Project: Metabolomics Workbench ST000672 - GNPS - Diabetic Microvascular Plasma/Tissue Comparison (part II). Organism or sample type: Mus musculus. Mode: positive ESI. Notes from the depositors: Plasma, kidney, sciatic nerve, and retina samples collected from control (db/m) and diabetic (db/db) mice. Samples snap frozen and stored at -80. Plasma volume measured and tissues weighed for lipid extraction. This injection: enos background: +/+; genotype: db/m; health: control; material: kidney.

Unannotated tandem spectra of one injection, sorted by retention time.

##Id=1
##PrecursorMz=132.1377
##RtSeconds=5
mass/charge  Abundance
58.067  17.3
58.090  3.1
70.067  2.5
73.040  2.6
74.055  2.6
74.067  2.6
86.094  100.0
90.090  2.4
90.097  2.9
100.108  3.0
114.122  13.4
115.084  12.7
115.125  3.2
115.136  3.2
$$$$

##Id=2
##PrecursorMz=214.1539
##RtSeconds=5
mass/charge  Abundance
71.052  2.9
85.038  16.1
102.089  7.0
112.965  9.3
113.036  42.0
113.952  14.9
127.090  52.4
154.985  6.5
155.078  27.1
179.108  9.3
197.093  9.8
197.128  67.8
197.147  28.2
214.154  100.0
$$$$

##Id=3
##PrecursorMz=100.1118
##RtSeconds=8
mass/charge  Abundance
53.040  3.4
55.055  96.4
71.952  1.2
83.083  85.6
100.109  100.0
$$$$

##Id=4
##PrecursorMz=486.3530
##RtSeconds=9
mass/charge  Abundance
88.114  21.8
88.125  4.8
261.933  6.6
261.966  4.1
299.188  7.0
312.914  5.4
338.978  3.8
383.111  4.0
413.266  6.2
425.959  8.4
426.051  27.3
469.188  36.4
469.270  8.8
486.350  100.0
$$$$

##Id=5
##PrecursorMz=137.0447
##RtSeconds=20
mass/charge  Abundance
55.029  22.8
67.027  8.0
79.017  3.2
82.037  21.1
83.019  2.9
92.021  12.2
94.037  27.7
110.030  74.7
119.031  100.0
120.014  12.2
$$$$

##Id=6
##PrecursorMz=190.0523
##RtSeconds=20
mass/charge  Abundance
91.060  8.9
155.080  5.8
173.081  12.3
173.125  12.3
190.052  100.0
$$$$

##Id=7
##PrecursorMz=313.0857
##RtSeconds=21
mass/charge  Abundance
80.949  40.6
91.057  10.4
96.924  9.4
98.918  7.6
112.897  100.0
114.894  99.2
135.000  6.9
149.021  22.0
172.851  20.6
196.868  22.9
230.812  31.4
238.886  18.4
254.826  30.2
254.855  19.0
$$$$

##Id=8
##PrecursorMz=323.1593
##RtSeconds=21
mass/charge  Abundance
98.920  17.4
104.992  4.3
112.895  26.9
166.951  9.7
202.997  3.7
216.993  3.5
240.876  16.7
240.896  3.1
241.030  4.0
241.066  3.4
248.940  100.0
262.921  10.0
262.982  13.6
306.140  4.5
$$$$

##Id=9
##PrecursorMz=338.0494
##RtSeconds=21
mass/charge  Abundance
112.896  91.0
114.893  59.8
181.969  30.1
196.029  15.6
203.926  15.9
254.851  26.7
255.870  44.6
321.178  100.0
$$$$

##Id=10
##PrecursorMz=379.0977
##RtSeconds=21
mass/charge  Abundance
96.925  20.3
98.922  13.8
112.897  19.1
114.893  76.5
116.891  79.4
136.941  17.4
138.940  21.0
238.883  15.6
260.925  19.1
278.899  25.1
280.898  43.2
294.876  13.4
296.872  100.0
297.063  14.7
$$$$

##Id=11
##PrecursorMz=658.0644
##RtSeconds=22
mass/charge  Abundance
112.896  45.3
114.894  36.0
136.939  68.9
218.942  39.7
234.919  81.2
292.877  96.8
294.873  88.0
300.946  34.5
310.850  35.2
316.920  100.0
318.918  36.6
332.894  53.4
334.892  37.0
559.852  36.8
$$$$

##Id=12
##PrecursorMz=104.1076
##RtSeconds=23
mass/charge  Abundance
56.052  0.6
58.065  22.5
59.074  2.0
60.080  32.6
104.104  100.0
$$$$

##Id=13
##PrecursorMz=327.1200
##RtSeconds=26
mass/charge  Abundance
98.984  4.1
136.943  3.0
139.021  1.4
153.031  2.4
162.901  3.3
174.991  1.1
176.880  1.2
197.056  16.6
215.026  1.6
229.090  1.2
229.138  1.2
251.001  1.9
253.083  1.8
327.121  100.0
$$$$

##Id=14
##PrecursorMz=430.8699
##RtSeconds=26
mass/charge  Abundance
136.940  69.3
234.917  100.0
235.048  1.6
248.939  1.1
251.112  2.3
267.102  2.4
331.074  2.0
332.894  75.8
333.073  3.4
333.124  3.0
349.170  1.3
371.093  1.8
385.175  1.1
430.875  26.3
$$$$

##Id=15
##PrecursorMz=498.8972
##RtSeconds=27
mass/charge  Abundance
136.941  63.0
138.939  46.0
176.874  54.9
218.942  38.7
220.936  34.6
236.914  42.8
271.102  31.3
316.921  42.3
318.918  77.3
340.884  59.4
400.925  34.0
401.157  73.1
438.847  40.7
498.896  100.0
$$$$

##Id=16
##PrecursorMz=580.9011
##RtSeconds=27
mass/charge  Abundance
136.938  100.0
160.901  52.8
218.940  57.8
234.919  57.8
316.922  44.8
318.922  59.9
401.026  33.6
401.161  50.4
423.000  37.5
423.012  63.7
520.853  65.6
520.972  47.8
520.991  35.2
521.012  38.3
$$$$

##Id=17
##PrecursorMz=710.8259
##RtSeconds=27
mass/charge  Abundance
136.942  4.4
176.872  50.7
178.872  5.0
234.924  17.2
324.171  20.2
416.875  22.9
425.114  30.2
425.142  100.0
454.855  31.8
512.889  25.3
514.868  16.9
612.857  46.2
650.787  57.1
710.836  19.9
$$$$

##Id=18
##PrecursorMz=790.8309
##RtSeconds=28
mass/charge  Abundance
184.068  8.6
234.926  14.6
405.157  6.4
414.207  93.9
414.231  81.0
415.208  100.0
425.128  19.6
668.796  32.8
730.910  34.2
$$$$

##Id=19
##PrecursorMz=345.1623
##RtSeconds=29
mass/charge  Abundance
98.984  15.8
136.977  32.8
180.976  16.8
252.003  14.8
252.057  16.5
262.983  95.7
271.096  22.2
300.984  27.0
309.207  12.8
310.216  11.0
327.197  13.2
328.008  16.9
328.082  100.0
328.187  11.3
$$$$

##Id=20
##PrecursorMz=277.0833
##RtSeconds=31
mass/charge  Abundance
81.073  1.9
98.977  13.4
157.016  10.1
157.055  1.4
217.041  1.5
217.074  2.4
242.143  2.5
259.138  4.3
277.083  100.0
$$$$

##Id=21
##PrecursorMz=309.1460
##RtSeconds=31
mass/charge  Abundance
123.080  51.8
123.121  51.8
147.121  16.2
163.110  17.0
185.075  9.1
185.138  18.2
193.087  83.4
193.123  37.1
236.165  10.3
249.118  31.6
291.153  100.0
291.182  51.2
292.194  91.2
$$$$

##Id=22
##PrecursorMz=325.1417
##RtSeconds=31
mass/charge  Abundance
84.083  0.9
88.114  1.9
98.918  2.0
137.100  3.5
167.109  4.9
169.086  2.0
177.127  2.0
181.064  1.4
225.148  0.8
242.046  1.6
264.940  2.5
265.143  8.2
307.228  2.7
325.142  100.0
$$$$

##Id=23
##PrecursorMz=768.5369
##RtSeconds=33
mass/charge  Abundance
376.260  100.0
393.286  49.3
751.510  9.7
768.537  18.1
$$$$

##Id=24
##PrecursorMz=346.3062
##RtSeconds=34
mass/charge  Abundance
59.064  55.6
88.115  12.6
97.066  6.8
98.985  41.2
121.098  8.4
174.994  30.3
176.982  8.6
251.002  21.5
252.994  18.6
253.011  8.4
311.178  10.1
329.005  82.1
329.186  17.8
346.309  100.0
$$$$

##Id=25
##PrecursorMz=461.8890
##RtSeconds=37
mass/charge  Abundance
100.112  25.9
341.029  95.5
374.260  100.0
386.192  76.2
$$$$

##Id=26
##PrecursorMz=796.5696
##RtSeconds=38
mass/charge  Abundance
376.259  44.6
393.282  5.7
398.248  3.5
414.207  3.9
414.229  1.9
421.316  100.0
512.268  1.5
778.420  5.1
796.558  4.2
$$$$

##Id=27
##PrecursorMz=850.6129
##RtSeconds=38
mass/charge  Abundance
184.078  1.3
376.261  12.1
475.247  1.1
475.365  100.0
850.614  14.0
$$$$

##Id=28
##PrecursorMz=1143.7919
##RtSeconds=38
mass/charge  Abundance
292.191  1.0
376.259  78.5
393.285  100.0
751.520  29.2
768.541  88.2
1143.797  19.8
$$$$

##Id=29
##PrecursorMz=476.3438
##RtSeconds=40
mass/charge  Abundance
83.089  3.1
88.114  2.4
100.113  10.9
101.112  7.7
293.183  2.4
293.198  1.7
303.201  1.7
376.262  28.4
377.264  100.0
393.223  2.0
415.204  1.6
441.331  1.8
459.282  2.1
459.341  4.3
$$$$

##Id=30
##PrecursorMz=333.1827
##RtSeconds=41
mass/charge  Abundance
69.069  2.8
95.087  4.4
105.032  8.4
106.038  11.6
142.088  1.3
149.060  100.0
150.062  76.3
272.958  11.2
316.135  40.1
333.186  65.9
$$$$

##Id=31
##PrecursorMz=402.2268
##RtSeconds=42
mass/charge  Abundance
74.099  1.6
88.114  86.7
99.079  7.3
102.129  5.6
241.238  11.4
342.139  10.2
367.232  14.0
367.328  10.5
385.236  7.2
402.230  100.0
$$$$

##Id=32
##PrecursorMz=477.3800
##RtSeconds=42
mass/charge  Abundance
60.083  1.1
88.114  1.8
102.129  22.1
334.188  0.7
376.249  0.7
377.265  0.8
390.242  0.8
477.379  100.0
$$$$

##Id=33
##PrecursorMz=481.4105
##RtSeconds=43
mass/charge  Abundance
59.063  11.8
88.113  15.8
89.118  4.8
373.962  1.9
393.246  2.3
394.253  2.0
401.265  15.9
401.277  3.9
421.241  7.4
423.355  21.4
423.392  2.0
463.278  2.1
464.144  2.6
481.410  100.0
$$$$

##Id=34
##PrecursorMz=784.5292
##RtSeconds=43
mass/charge  Abundance
184.073  21.1
376.259  91.7
392.254  68.5
393.244  14.7
393.288  100.0
414.206  7.1
414.241  7.1
421.248  12.9
748.368  11.4
766.356  15.4
766.426  22.5
766.465  11.6
767.490  23.2
767.524  7.7
$$$$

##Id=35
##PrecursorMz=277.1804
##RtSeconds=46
mass/charge  Abundance
98.978  75.9
105.030  9.4
119.087  6.0
156.935  6.9
157.019  78.9
157.055  6.9
159.000  5.8
193.121  12.8
217.033  8.1
217.116  29.9
219.181  5.5
221.116  42.7
221.133  8.2
277.178  100.0
$$$$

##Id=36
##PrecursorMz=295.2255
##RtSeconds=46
mass/charge  Abundance
127.082  6.5
135.115  6.7
137.062  6.8
152.114  5.7
176.121  6.2
193.159  4.8
194.126  4.9
212.139  10.1
221.119  45.4
222.122  46.0
277.214  54.6
277.236  14.5
278.187  43.6
295.224  100.0
$$$$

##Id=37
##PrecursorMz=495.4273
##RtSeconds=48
mass/charge  Abundance
59.064  12.0
102.129  2.2
103.132  1.0
331.141  1.9
384.320  2.3
385.293  1.0
402.330  2.0
402.347  3.1
403.326  1.4
413.282  1.7
420.350  2.1
435.142  1.1
437.371  28.9
495.426  100.0
$$$$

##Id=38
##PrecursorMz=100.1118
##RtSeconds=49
mass/charge  Abundance
53.040  1.3
53.049  1.6
55.058  100.0
55.085  1.3
58.066  2.2
59.059  1.0
83.088  80.6
84.051  1.7
100.114  84.2
$$$$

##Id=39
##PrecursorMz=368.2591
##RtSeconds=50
mass/charge  Abundance
88.114  100.0
119.087  17.1
207.170  4.6
251.142  5.7
323.190  5.1
327.187  5.2
333.184  6.5
333.273  23.9
350.303  28.7
351.163  5.3
351.184  6.0
351.285  4.0
351.304  6.5
368.259  79.1
$$$$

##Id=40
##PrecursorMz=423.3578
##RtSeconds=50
mass/charge  Abundance
145.101  3.0
149.137  2.4
214.992  2.6
262.216  3.8
343.300  3.0
353.288  4.9
370.310  15.7
371.300  28.6
388.319  17.6
389.306  14.6
405.180  4.0
405.338  5.3
406.337  16.1
423.358  100.0
$$$$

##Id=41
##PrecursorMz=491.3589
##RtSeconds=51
mass/charge  Abundance
88.114  1.9
100.113  4.8
143.152  2.5
184.068  10.7
207.099  2.0
207.118  5.4
224.137  3.1
308.194  8.3
308.206  10.6
311.193  4.8
374.229  3.3
374.253  15.9
392.254  50.0
491.358  100.0
$$$$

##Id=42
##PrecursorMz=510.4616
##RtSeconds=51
mass/charge  Abundance
88.113  27.7
184.072  27.3
185.071  8.7
331.132  20.1
377.083  11.7
395.102  24.7
406.332  9.7
423.360  32.8
430.328  20.8
451.139  8.5
451.167  49.4
465.252  8.6
493.212  73.2
510.457  100.0
$$$$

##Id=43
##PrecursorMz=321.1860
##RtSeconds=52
mass/charge  Abundance
88.113  6.7
91.053  10.3
119.089  3.9
197.128  5.0
200.964  7.6
200.976  22.9
205.157  10.3
247.170  16.9
279.212  6.0
303.229  12.5
304.189  18.7
321.184  100.0
$$$$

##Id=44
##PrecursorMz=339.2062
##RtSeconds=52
mass/charge  Abundance
58.930  7.7
59.063  53.1
98.974  55.7
114.959  32.3
158.998  42.2
219.013  19.8
219.059  19.8
237.114  15.5
252.178  10.6
256.968  64.4
281.154  16.9
281.177  16.9
322.255  18.0
339.205  100.0
$$$$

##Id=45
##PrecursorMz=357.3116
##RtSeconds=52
mass/charge  Abundance
59.063  42.0
102.126  6.7
134.056  5.1
236.981  3.4
240.238  10.2
255.959  5.3
273.192  7.3
296.954  11.4
296.962  19.0
297.145  19.0
357.315  100.0
$$$$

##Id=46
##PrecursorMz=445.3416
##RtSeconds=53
mass/charge  Abundance
59.064  4.9
100.109  1.5
102.129  7.2
103.090  1.0
103.134  4.0
184.071  1.3
209.116  1.4
385.241  3.8
445.338  100.0
$$$$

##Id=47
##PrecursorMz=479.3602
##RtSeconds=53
mass/charge  Abundance
59.064  2.9
88.112  15.3
392.240  0.9
392.264  1.9
419.195  3.6
421.227  3.6
479.357  100.0
$$$$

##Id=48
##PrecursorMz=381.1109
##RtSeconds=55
mass/charge  Abundance
88.112  0.9
89.119  1.0
100.111  0.8
172.946  4.9
260.956  9.3
321.131  1.5
322.995  3.0
323.255  2.0
364.322  2.4
381.109  100.0
$$$$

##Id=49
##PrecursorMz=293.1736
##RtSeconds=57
mass/charge  Abundance
69.073  5.8
88.115  13.2
102.125  19.2
191.113  17.0
197.073  9.9
210.130  12.7
221.084  15.7
235.136  8.1
237.114  100.0
247.180  11.1
251.133  62.7
275.158  11.7
275.200  5.8
276.161  11.7
$$$$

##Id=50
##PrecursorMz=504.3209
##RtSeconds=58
mass/charge  Abundance
71.088  1.1
89.057  2.4
184.074  1.8
239.146  5.0
407.315  5.2
407.337  25.3
407.351  10.0
407.375  10.4
424.361  69.3
504.317  100.0
$$$$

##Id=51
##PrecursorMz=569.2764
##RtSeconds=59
mass/charge  Abundance
59.062  15.0
124.997  4.2
184.075  18.2
185.074  4.2
313.268  2.9
428.313  24.1
489.328  22.7
489.349  0.9
508.996  3.7
551.330  2.9
569.279  100.0
$$$$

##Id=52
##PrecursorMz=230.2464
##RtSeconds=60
mass/charge  Abundance
58.068  2.3
109.103  3.2
121.102  0.8
156.075  3.8
177.160  2.0
195.102  3.2
195.179  6.4
212.239  8.7
213.108  2.2
213.143  7.8
213.186  12.5
230.246  100.0
$$$$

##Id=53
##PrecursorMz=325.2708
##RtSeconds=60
mass/charge  Abundance
69.071  27.1
88.108  30.6
88.117  74.3
123.006  9.0
123.114  27.1
128.066  27.7
208.174  100.0
223.145  12.2
224.082  36.6
224.107  36.6
224.123  85.4
265.148  92.9
282.114  13.7
283.173  54.9
$$$$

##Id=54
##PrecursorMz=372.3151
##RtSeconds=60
mass/charge  Abundance
57.073  1.6
59.063  3.6
85.031  6.5
88.112  5.1
109.104  1.4
121.107  2.0
151.140  2.1
184.070  1.3
269.267  13.1
291.260  3.3
337.274  1.3
355.110  19.9
355.280  4.7
372.314  100.0
$$$$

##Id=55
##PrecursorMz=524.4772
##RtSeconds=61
mass/charge  Abundance
88.114  33.5
93.071  2.4
132.141  3.4
133.110  2.4
184.069  5.4
217.120  3.7
339.288  5.0
367.312  4.4
383.259  100.0
385.310  4.9
437.376  45.0
437.404  2.6
506.278  7.5
524.479  83.5
$$$$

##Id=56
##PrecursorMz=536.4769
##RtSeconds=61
mass/charge  Abundance
88.114  5.3
100.113  4.2
384.315  4.6
385.294  6.4
385.320  4.1
402.336  27.9
403.310  2.8
403.339  3.7
419.370  6.7
420.350  10.5
437.375  100.0
437.402  4.4
518.304  4.2
536.479  32.0
$$$$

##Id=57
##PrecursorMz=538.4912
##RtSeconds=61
mass/charge  Abundance
88.113  9.1
102.126  31.2
184.075  3.0
341.174  8.3
437.356  12.5
437.382  12.5
438.380  27.6
439.374  14.1
439.397  15.6
477.178  80.7
495.187  9.9
538.499  100.0
$$$$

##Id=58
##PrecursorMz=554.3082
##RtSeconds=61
mass/charge  Abundance
142.024  4.8
175.069  2.6
184.072  6.1
239.230  1.0
268.082  4.3
313.274  12.7
411.975  1.3
413.290  74.3
554.309  100.0
$$$$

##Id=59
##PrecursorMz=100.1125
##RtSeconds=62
mass/charge  Abundance
53.012  2.2
53.039  3.1
53.045  1.5
55.058  100.0
58.075  2.8
67.057  1.0
83.087  90.1
100.114  93.0
$$$$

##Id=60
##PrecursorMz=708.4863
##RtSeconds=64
mass/charge  Abundance
184.071  13.8
277.215  4.1
478.261  1.9
534.277  3.0
536.333  2.0
648.250  2.7
648.298  4.5
648.315  2.1
690.343  2.2
690.367  3.4
690.395  3.4
690.408  1.7
691.472  9.8
708.482  100.0
$$$$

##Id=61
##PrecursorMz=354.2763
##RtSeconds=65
mass/charge  Abundance
59.065  13.9
67.054  4.6
88.113  100.0
107.049  10.1
128.063  7.9
135.079  6.5
149.136  3.4
185.098  7.6
203.130  6.0
271.949  10.3
295.169  7.2
337.182  58.3
337.272  24.7
354.276  83.7
$$$$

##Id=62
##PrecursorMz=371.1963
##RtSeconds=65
mass/charge  Abundance
57.074  2.1
59.065  59.3
88.114  13.2
100.122  8.5
241.180  4.4
243.221  13.2
268.265  100.0
310.880  29.8
335.289  15.5
335.304  51.7
336.290  15.5
336.305  25.9
371.197  13.6
$$$$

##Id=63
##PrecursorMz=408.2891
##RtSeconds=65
mass/charge  Abundance
88.112  43.3
149.023  19.1
279.164  4.6
325.187  6.2
325.218  2.5
356.933  1.3
391.217  6.1
391.276  13.2
391.304  10.9
408.290  100.0
$$$$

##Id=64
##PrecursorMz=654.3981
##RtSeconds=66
mass/charge  Abundance
124.998  1.4
184.074  21.1
185.070  0.8
339.294  1.6
437.204  0.9
492.255  0.8
592.235  2.1
596.328  1.6
596.354  14.5
618.402  1.1
636.285  1.1
636.367  3.1
637.373  2.2
654.398  100.0
$$$$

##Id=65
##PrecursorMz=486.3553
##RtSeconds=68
mass/charge  Abundance
88.080  0.7
88.115  35.5
133.099  0.8
184.088  1.0
299.163  2.4
314.273  5.0
383.103  2.6
399.240  2.8
399.264  1.4
469.170  4.6
469.196  14.6
469.366  4.6
486.357  100.0
$$$$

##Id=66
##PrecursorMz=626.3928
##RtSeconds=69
mass/charge  Abundance
184.074  27.8
503.189  7.2
505.202  1.3
550.329  2.9
564.237  2.4
568.340  100.0
608.346  1.2
626.391  18.0
$$$$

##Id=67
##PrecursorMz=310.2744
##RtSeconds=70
mass/charge  Abundance
59.063  19.3
88.110  11.8
119.092  13.7
139.019  29.5
149.133  19.1
227.150  14.2
237.104  26.5
237.119  14.5
251.126  19.9
292.231  16.1
293.178  100.0
293.203  16.1
293.256  37.5
310.272  62.6
$$$$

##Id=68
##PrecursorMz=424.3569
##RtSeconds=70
mass/charge  Abundance
59.063  29.3
85.034  20.5
88.112  28.3
121.107  10.5
133.082  22.0
149.022  15.5
177.113  16.9
184.074  41.0
219.177  23.5
239.153  100.0
325.288  5.7
406.284  73.6
407.329  32.1
407.347  57.7
$$$$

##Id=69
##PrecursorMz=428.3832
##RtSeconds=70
mass/charge  Abundance
59.064  16.1
88.114  12.6
88.122  3.6
100.114  6.3
102.127  19.3
165.095  2.5
184.075  7.0
271.149  11.8
271.163  8.0
316.167  2.3
333.275  4.7
383.280  2.5
393.233  6.4
428.383  100.0
$$$$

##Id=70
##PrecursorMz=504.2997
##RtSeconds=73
mass/charge  Abundance
146.980  1.6
184.073  1.5
204.179  1.7
303.181  4.3
361.274  17.5
362.276  12.6
363.280  62.6
368.203  1.7
375.251  5.2
405.249  12.6
445.230  4.5
445.247  2.2
486.295  2.4
504.299  100.0
$$$$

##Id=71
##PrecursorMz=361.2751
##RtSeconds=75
mass/charge  Abundance
59.063  3.0
98.974  6.5
105.034  1.3
141.070  4.7
163.076  16.7
164.080  27.7
240.987  63.7
258.999  12.7
301.045  9.1
301.059  6.8
343.254  7.3
344.091  2.4
344.246  2.4
361.272  100.0
$$$$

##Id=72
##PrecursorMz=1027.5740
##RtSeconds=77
mass/charge  Abundance
361.278  8.9
385.275  15.2
395.304  1.4
502.291  22.6
508.277  1.3
525.271  2.3
526.291  41.5
526.340  1.7
566.312  0.8
969.518  3.6
969.568  1.3
1009.535  1.6
1009.588  3.0
1027.569  100.0
$$$$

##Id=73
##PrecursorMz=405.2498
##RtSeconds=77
mass/charge  Abundance
57.073  3.9
59.064  1.0
135.069  1.5
219.120  3.9
220.107  0.6
234.128  2.7
291.193  16.6
291.218  3.0
303.183  35.6
318.194  0.8
331.164  0.8
345.182  2.4
375.252  45.8
405.252  100.0
$$$$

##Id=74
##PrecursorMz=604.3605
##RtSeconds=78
mass/charge  Abundance
146.982  1.4
184.072  12.7
313.277  1.9
421.291  3.5
463.298  3.7
544.230  1.7
545.259  2.6
545.289  22.7
546.340  4.7
546.364  1.7
586.316  2.3
587.336  1.8
587.376  1.6
604.357  100.0
$$$$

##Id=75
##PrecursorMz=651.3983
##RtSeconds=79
mass/charge  Abundance
184.073  19.9
313.270  1.8
516.144  3.7
556.171  3.7
593.357  2.1
615.341  1.5
616.332  2.2
616.371  2.7
616.401  2.2
633.361  4.8
633.383  3.6
634.221  39.7
634.368  100.0
651.398  52.7
$$$$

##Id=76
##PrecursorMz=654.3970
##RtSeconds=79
mass/charge  Abundance
125.000  1.4
184.073  41.8
478.331  1.7
496.342  4.6
596.337  7.8
596.384  1.6
618.373  80.2
636.388  11.7
654.395  100.0
$$$$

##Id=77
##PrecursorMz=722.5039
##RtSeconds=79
mass/charge  Abundance
133.089  2.2
184.073  22.6
247.206  1.8
291.230  3.8
646.544  2.5
663.338  3.9
664.387  3.8
686.384  2.3
686.411  2.2
704.355  2.5
704.406  12.6
705.390  2.6
705.469  15.1
722.504  100.0
$$$$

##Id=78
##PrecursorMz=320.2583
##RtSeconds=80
mass/charge  Abundance
88.111  2.9
98.980  4.1
123.115  2.3
149.127  3.8
302.253  1.8
320.257  100.0
$$$$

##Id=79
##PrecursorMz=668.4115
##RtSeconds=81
mass/charge  Abundance
184.073  41.6
485.303  2.6
496.325  2.6
501.355  2.3
503.175  1.9
527.348  6.7
608.364  4.5
610.340  3.3
610.366  5.6
632.392  70.5
650.343  1.7
650.387  14.7
650.432  4.1
668.412  100.0
$$$$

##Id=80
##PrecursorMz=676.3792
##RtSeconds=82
mass/charge  Abundance
184.072  1.8
313.271  1.4
441.236  0.6
449.286  0.9
475.298  0.5
493.312  15.4
616.285  0.5
616.313  0.8
617.305  27.9
617.350  1.1
658.333  0.6
658.362  0.9
658.396  0.5
676.380  100.0
$$$$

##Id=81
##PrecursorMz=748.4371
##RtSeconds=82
mass/charge  Abundance
184.073  13.2
565.344  1.1
607.402  1.1
646.419  1.0
671.343  1.1
688.356  1.6
689.317  5.7
690.414  1.3
690.448  0.9
712.417  27.6
730.344  0.7
730.417  11.9
731.405  0.7
748.427  100.0
$$$$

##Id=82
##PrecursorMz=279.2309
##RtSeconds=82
mass/charge  Abundance
88.113  7.2
98.977  100.0
149.023  50.2
158.996  58.8
159.033  48.7
173.052  5.9
187.147  4.7
201.047  40.4
203.179  5.4
205.088  4.4
219.056  20.5
219.092  14.2
243.208  10.5
279.230  8.3
$$$$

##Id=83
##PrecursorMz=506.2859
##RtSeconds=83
mass/charge  Abundance
161.132  4.1
306.283  9.8
365.267  100.0
407.210  6.5
447.238  1.7
506.279  65.0
$$$$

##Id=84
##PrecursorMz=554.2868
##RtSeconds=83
mass/charge  Abundance
81.071  1.2
93.069  1.8
105.070  1.1
117.066  1.3
131.086  2.7
147.118  1.5
171.118  1.6
184.074  12.4
354.284  2.0
413.268  100.0
496.339  30.4
537.362  1.3
554.287  79.9
$$$$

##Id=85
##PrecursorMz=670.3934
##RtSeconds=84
mass/charge  Abundance
184.072  15.3
185.077  0.8
341.301  2.2
341.318  1.4
487.309  1.5
496.343  1.4
511.359  3.8
580.359  10.0
611.284  1.6
634.396  1.7
634.406  1.4
652.349  0.9
652.399  1.3
670.389  100.0
$$$$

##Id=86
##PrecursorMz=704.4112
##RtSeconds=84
mass/charge  Abundance
184.073  14.4
563.370  1.5
644.226  0.6
645.263  0.5
645.288  1.1
645.319  2.6
646.366  1.0
646.393  0.9
686.401  11.5
702.150  1.0
704.410  100.0
$$$$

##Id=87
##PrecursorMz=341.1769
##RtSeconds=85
mass/charge  Abundance
152.064  2.0
165.021  8.3
165.064  6.3
240.148  5.0
324.167  8.8
324.258  16.1
324.299  2.9
341.181  100.0
$$$$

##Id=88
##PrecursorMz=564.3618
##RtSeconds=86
mass/charge  Abundance
137.136  2.6
154.056  2.8
154.088  3.4
184.073  44.3
292.303  3.8
313.275  4.4
390.267  2.2
465.408  16.2
503.173  7.5
504.256  2.5
505.261  6.2
529.282  3.8
562.474  2.6
564.367  100.0
$$$$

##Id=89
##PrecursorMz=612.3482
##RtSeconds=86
mass/charge  Abundance
184.073  11.8
239.238  2.0
288.285  2.2
341.303  1.6
386.143  3.3
402.983  1.7
435.309  100.0
454.316  2.7
487.051  8.4
492.249  1.9
554.352  2.0
576.332  65.3
594.325  5.7
594.390  2.1
$$$$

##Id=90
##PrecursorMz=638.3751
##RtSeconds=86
mass/charge  Abundance
184.072  96.9
185.077  8.9
341.301  18.9
461.325  20.7
464.316  15.0
497.343  66.9
534.288  13.3
578.327  7.4
580.369  100.0
620.352  48.1
620.375  37.5
620.399  13.5
623.143  8.7
636.364  13.6
$$$$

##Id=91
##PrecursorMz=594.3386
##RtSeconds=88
mass/charge  Abundance
104.106  8.1
162.944  9.1
184.072  20.0
313.270  17.4
419.189  7.0
431.185  16.4
435.309  100.0
453.323  6.2
475.216  4.2
478.259  18.9
534.281  26.2
576.335  55.1
577.324  4.7
592.462  7.2
$$$$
